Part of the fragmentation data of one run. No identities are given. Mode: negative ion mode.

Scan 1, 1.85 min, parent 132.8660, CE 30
50.6572|0.014;62.9376|0.013;72.3777|0.013;97.9030|0.012;101.4442|0.016;118.7105|0.015;129.2266|0.013;132.8659|1.000

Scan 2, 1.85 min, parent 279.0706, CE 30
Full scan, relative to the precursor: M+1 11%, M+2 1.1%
50.7520|0.938;52.7988|0.874;66.5542|0.966;81.9402|0.840;86.1647|1.000;94.4520|0.874;214.7597|0.995

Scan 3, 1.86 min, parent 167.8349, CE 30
132.8660|1.000;167.8349|0.189

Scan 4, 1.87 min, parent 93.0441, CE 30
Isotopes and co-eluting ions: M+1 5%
66.0333|0.042;80.1021|0.025;93.0440|1.000

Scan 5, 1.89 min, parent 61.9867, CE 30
61.9867|1.000

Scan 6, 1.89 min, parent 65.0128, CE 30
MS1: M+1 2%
60.2309|0.012;61.8483|0.011;65.0128|1.000

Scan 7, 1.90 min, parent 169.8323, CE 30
132.8660|0.312;134.8635|1.000;169.8322|0.265

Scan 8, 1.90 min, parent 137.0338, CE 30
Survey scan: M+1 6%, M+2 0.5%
93.0441|1.000;137.0336|0.147

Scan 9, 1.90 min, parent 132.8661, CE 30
68.1996|0.011;89.8091|0.011;97.1101|0.012;132.8660|1.000

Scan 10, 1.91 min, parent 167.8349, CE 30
132.8660|1.000;167.8347|0.199

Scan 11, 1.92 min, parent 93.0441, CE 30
66.0329|0.053;89.3531|0.049;93.0442|1.000

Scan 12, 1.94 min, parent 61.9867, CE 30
61.9867|1.000

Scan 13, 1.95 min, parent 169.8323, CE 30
132.8660|0.330;134.8635|1.000;169.8322|0.266

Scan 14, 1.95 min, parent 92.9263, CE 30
61.9035|0.212;82.8658|0.202;92.9264|1.000

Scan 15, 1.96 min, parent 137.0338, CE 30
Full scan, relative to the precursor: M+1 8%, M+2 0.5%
93.0442|1.000;130.1436|0.044;137.0338|0.151

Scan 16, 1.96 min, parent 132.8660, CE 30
55.7185|0.013;64.8157|0.014;71.3247|0.012;72.0707|0.012;75.4050|0.013;97.4803|0.013;132.8660|1.000

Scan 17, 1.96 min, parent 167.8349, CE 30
132.8660|1.000;167.8348|0.207

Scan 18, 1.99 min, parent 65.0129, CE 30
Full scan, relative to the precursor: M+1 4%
64.0049|0.016;64.9441|0.016;64.9622|0.009;65.0128|1.000

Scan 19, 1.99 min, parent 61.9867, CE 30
61.9867|1.000

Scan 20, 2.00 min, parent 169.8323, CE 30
132.8659|0.326;134.8635|1.000;169.8323|0.302

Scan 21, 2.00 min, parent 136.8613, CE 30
93.0441|0.097;108.8976|0.023;136.8610|1.000

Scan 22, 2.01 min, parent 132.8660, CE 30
67.9648|0.008;132.8660|1.000

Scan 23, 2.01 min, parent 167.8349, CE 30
132.8660|1.000;167.8349|0.220

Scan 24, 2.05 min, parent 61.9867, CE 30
61.9867|1.000

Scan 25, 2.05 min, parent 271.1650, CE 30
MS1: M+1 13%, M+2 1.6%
69.5022|0.985;111.7966|1.000

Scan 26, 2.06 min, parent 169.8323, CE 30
132.8660|0.319;134.8635|1.000;169.8322|0.284

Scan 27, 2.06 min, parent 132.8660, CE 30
51.1107|0.015;53.9717|0.014;132.8660|1.000

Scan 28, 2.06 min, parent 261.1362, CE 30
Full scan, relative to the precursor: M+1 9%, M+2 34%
67.8939|0.851;74.9975|0.750;133.1243|1.000;164.9323|0.929;169.0725|0.888

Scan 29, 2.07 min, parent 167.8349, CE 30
132.8660|1.000;167.8351|0.200

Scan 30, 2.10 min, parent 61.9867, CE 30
61.9867|1.000

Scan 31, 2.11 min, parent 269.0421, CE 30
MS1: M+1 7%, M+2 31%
103.1506|0.806;125.9472|0.853;131.1307|0.821;164.3802|0.806;183.6443|1.000;184.6823|0.813;212.8884|0.845

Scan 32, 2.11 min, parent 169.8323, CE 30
132.8660|0.319;134.8635|1.000;169.8322|0.291

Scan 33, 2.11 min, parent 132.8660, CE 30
67.8024|0.017;67.8663|0.012;71.3067|0.015;83.8453|0.014;115.0020|0.015;119.8341|0.013;132.8661|1.000

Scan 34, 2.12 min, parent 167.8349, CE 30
132.8660|1.000;167.8347|0.182

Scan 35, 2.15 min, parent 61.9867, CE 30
61.9867|1.000

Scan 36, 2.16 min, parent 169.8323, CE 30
132.8659|0.328;134.8635|1.000;169.8323|0.286

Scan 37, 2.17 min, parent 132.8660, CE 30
83.1036|0.012;95.0335|0.012;97.8845|0.013;132.8660|1.000

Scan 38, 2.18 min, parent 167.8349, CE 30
132.8660|1.000;167.8350|0.226

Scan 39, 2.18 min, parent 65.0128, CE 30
58.4073|0.010;65.0128|1.000

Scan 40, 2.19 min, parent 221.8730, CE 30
61.9867|0.643;159.8849|1.000;221.8725|0.045

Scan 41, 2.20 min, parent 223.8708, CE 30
61.9867|0.648;161.8827|1.000;223.8709|0.068

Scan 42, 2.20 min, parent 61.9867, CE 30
61.9866|1.000

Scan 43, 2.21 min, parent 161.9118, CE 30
61.9867|0.237;115.9189|1.000;161.9117|0.277

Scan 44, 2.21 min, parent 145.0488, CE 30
83.0483|0.840;100.9313|0.174;101.0588|0.562;115.9193|1.000

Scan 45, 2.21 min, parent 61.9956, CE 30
61.9867|1.000

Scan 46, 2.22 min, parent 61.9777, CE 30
61.9867|1.000

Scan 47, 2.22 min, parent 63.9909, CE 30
63.9909|1.000

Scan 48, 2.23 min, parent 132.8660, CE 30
105.5903|0.027;132.8661|1.000

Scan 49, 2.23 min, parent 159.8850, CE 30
61.9867|1.000;113.9244|0.313;116.9273|0.070;159.8851|0.445

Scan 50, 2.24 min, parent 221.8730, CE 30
61.9867|0.607;159.8850|1.000;221.8728|0.044

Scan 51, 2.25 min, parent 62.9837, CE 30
62.9837|1.000;62.9908|0.286

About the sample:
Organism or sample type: Homo sapiens
MS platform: Thermo Q Exactive Plus Orbitrap
Study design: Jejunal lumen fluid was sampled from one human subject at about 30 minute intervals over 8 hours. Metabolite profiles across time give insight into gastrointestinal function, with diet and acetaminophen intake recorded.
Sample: time: time point 1; material: jejunum lumen supernatant; method: HILIC, negative mode; factor: Time point 1
Title: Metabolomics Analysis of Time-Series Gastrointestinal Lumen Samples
